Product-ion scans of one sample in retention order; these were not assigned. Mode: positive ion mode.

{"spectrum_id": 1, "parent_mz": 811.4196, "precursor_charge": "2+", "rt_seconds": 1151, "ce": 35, "mass": [308.243,666.042,666.934,680.115,680.989,722.572,723.567,728.029,736.567,737.479,788.094,789.091,792.772,793.610,801.696,994.470,995.491,1065.515,1066.536,1164.469,1165.505,1166.645,1221.544,1222.570], "h": [24,123,20,460,96,109,31,44,999,201,183,49,28,76,54,34,24,53,43,138,106,26,65,44]}

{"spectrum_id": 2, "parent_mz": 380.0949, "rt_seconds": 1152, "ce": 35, "mass": [177.097,209.005,234.004,251.048,305.015,312.086,362.086], "h": [49,111,43,999,109,490,22]}

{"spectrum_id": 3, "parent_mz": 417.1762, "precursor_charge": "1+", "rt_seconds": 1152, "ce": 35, "mass": [146.831,204.902,207.015,219.058,255.139,272.836,285.323,288.730,299.891,301.003,308.907,312.984,315.094,320.031,327.105,328.891,335.215,336.786,339.140,346.311,349.908,352.147,355.056,357.974,359.038,373.227,376.197,386.034,387.095,389.385,396.317,399.086,399.933,401.001,402.187,402.904], "h": [63,69,323,133,148,80,138,162,232,74,360,130,170,69,235,397,95,122,107,84,175,115,179,65,326,477,126,99,259,236,240,999,321,897,602,139]}

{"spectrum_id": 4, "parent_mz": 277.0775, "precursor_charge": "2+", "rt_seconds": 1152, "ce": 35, "mass": [93.100,153.154,171.189,174.968,186.950,188.316,193.049,199.011,202.551,203.184,207.199,211.028,214.856,217.157,218.991,220.362,221.205,225.030,230.998,233.093,234.713,235.496,239.896,245.194,248.260,249.004,259.113,260.146,261.072,262.289,267.738,274.884,286.041,349.996,418.831,518.359], "h": [93,77,47,135,139,160,64,154,65,65,545,229,114,999,128,121,84,83,665,177,257,106,101,99,58,212,773,550,210,144,80,49,108,96,139,89]}

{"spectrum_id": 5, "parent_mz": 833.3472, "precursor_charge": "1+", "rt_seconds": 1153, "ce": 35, "mass": [267.175,352.289,355.192,406.992,415.053,417.233,421.470,441.186,447.265,458.041,476.993,510.594,555.474,560.970,564.453,611.622,670.211,678.579,680.077,703.926,746.989,751.562,758.865,760.369,769.111,774.297,792.966,796.131,797.031,808.437,809.917,810.521,812.365,815.324,816.544,824.133], "h": [354,114,413,71,260,69,67,87,97,74,255,142,147,54,47,117,110,100,68,90,112,154,999,57,94,617,204,157,367,204,729,271,161,383,207,287]}

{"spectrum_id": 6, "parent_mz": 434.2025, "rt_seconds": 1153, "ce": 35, "mass": [126.918,129.006,146.097,147.072,163.978,164.915,175.059,207.057,225.140,242.790,253.305,255.119,272.218,272.932,288.054,308.893,399.033,416.136,416.888], "h": [26,134,34,55,132,83,45,20,25,44,47,95,78,354,48,999,29,80,217]}

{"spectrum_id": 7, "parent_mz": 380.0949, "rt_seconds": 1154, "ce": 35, "mass": [177.098,209.018,234.052,250.997,305.012,311.859,362.068], "h": [53,140,36,999,120,784,32]}

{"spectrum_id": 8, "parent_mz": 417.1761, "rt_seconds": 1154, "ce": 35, "mass": [197.082,207.125,229.263,234.960,238.201,255.189,270.172,279.968,309.118,312.368,314.997,327.062,328.802,330.293,331.015,342.277,357.010,364.346,373.197,374.129,375.240,376.211,380.443,399.095,401.007,402.054], "h": [33,79,97,34,42,415,48,36,237,63,57,218,83,41,72,63,193,109,363,59,114,88,58,999,582,307]}

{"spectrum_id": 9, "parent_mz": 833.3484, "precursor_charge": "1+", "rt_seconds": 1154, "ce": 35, "mass": [249.095,267.982,309.358,314.797,326.089,342.022,349.304,356.272,417.230,443.314,446.281,447.073,485.319,535.287,540.666,555.677,566.222,585.901,609.366,616.813,631.678,667.492,681.352,687.168,704.293,714.925,732.254,743.056,758.870,795.307,796.711,809.114,810.385,814.201,815.101,815.883], "h": [219,205,136,93,99,161,110,223,272,112,299,272,159,96,91,182,230,190,154,130,113,266,184,115,103,284,101,205,156,207,81,999,566,85,641,328]}

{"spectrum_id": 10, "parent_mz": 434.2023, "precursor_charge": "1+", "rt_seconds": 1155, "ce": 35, "mass": [129.019,146.897,164.130,164.913,200.953,207.202,253.015,254.143,254.853,259.265,264.176,273.237,286.025,288.115,288.897,303.302,308.938,309.849,320.998,327.991,334.832,341.939,347.110,358.977,360.320,361.231,380.847,388.285,390.199,392.923,402.000,406.980,416.163,416.904,417.995], "h": [107,66,164,22,37,61,63,39,260,42,24,218,20,84,47,20,999,90,145,28,39,47,25,100,63,52,23,48,45,143,32,27,311,474,25]}

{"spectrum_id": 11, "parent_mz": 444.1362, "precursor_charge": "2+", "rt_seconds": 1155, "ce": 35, "mass": [129.073,146.960,168.988,207.124,263.147,273.454,281.159,282.193,297.977,316.202,324.158,342.335,353.281,354.295,363.173,371.026,371.736,377.556,379.986,399.195,411.176,414.955,416.100,425.157,426.205,427.281,428.340,429.084,430.071,471.068,595.136,736.992,739.858,740.854,741.796,796.305], "h": [32,35,37,38,40,37,241,193,44,36,32,63,38,33,32,151,41,29,31,59,31,121,33,104,273,117,47,96,45,379,52,35,66,999,53,29]}

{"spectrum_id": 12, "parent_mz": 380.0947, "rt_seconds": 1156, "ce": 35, "mass": [143.099,177.089,209.009,234.029,251.054,305.079,312.052,362.072], "h": [26,35,93,43,999,115,792,27]}

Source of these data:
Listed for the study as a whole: Allium tuberosum, Allium fistulosum x Allium tuberosum, Allium fistulosum, blank sample
Acquired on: LTQ-FT (Thermo Fisher Scientific)
This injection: tissue: leaf; organism: Allium fistulosum x Allium tuberosum; cultivar: Nakamidori
Project: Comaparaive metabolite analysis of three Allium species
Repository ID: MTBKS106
